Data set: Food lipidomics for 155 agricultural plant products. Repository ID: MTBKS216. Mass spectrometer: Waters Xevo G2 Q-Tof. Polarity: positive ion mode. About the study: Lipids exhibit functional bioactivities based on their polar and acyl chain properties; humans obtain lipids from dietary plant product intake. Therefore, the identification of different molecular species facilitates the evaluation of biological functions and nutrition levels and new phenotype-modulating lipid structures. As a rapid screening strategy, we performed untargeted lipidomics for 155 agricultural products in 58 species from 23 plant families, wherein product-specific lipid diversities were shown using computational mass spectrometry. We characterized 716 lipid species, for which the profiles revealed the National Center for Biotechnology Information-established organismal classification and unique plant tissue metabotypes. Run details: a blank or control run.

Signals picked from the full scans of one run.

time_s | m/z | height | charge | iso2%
682 | 151.122 | 5.5e2 | - | -
682 | 338.346 | 3.3e2 | - | -
682 | 195.123 | 2.5e2 | - | -
682 | 810.745 | 2.2e2 | - | -
682 | 207.161 | 3.0e2 | - | -
682 | 413.258 | 2.2e2 | - | -
682 | 1559.522 | 5.4e2 | - | -
683 | 156.137 | 2.6e2 | - | -
683 | 129.104 | 4.9e2 | - | -
683 | 279.156 | 6.7e2 | - | -
683 | 285.218 | 2.0e2 | - | -
683 | 436.336 | 4.1e2 | - | -
683 | 206.156 | 2.8e2 | - | -
684 | 301.216 | 5.1e2 | - | -
684 | 111.088 | 4.4e2 | - | -
684 | 248.170 | 2.4e2 | - | -
684 | 156.141 | 2.2e2 | - | -
684 | 156.110 | 2.3e2 | - | -
684 | 1517.468 | 2.2e2 | - | -
684 | 428.383 | 2.2e2 | - | -
684 | 171.148 | 6.3e2 | - | -
684 | 235.166 | 2.9e2 | - | -
685 | 219.178 | 2.2e2 | - | -
685 | 111.092 | 2.5e2 | - | -
685 | 158.150 | 2.3e2 | - | -
686 | 504.321 | 4.8e2 | - | -
687 | 183.149 | 5.7e2 | - | -
687 | 129.098 | 3.0e2 | - | -
687 | 191.073 | 6.4e2 | - | -
687 | 158.156 | 3.7e2 | - | -
687 | 167.034 | 5.3e2 | - | -
688 | 137.108 | 1.9e2 | - | -
688 | 171.150 | 5.4e2 | - | -
688 | 114.089 | 3.8e2 | - | -
689 | 419.313 | 2.7e2 | - | -
689 | 139.047 | 2.0e2 | - | -
689 | 165.127 | 3.9e2 | - | -
689 | 142.123 | 4.6e2 | - | -
689 | 128.108 | 4.1e2 | - | -
689 | 155.116 | 2.5e2 | - | -
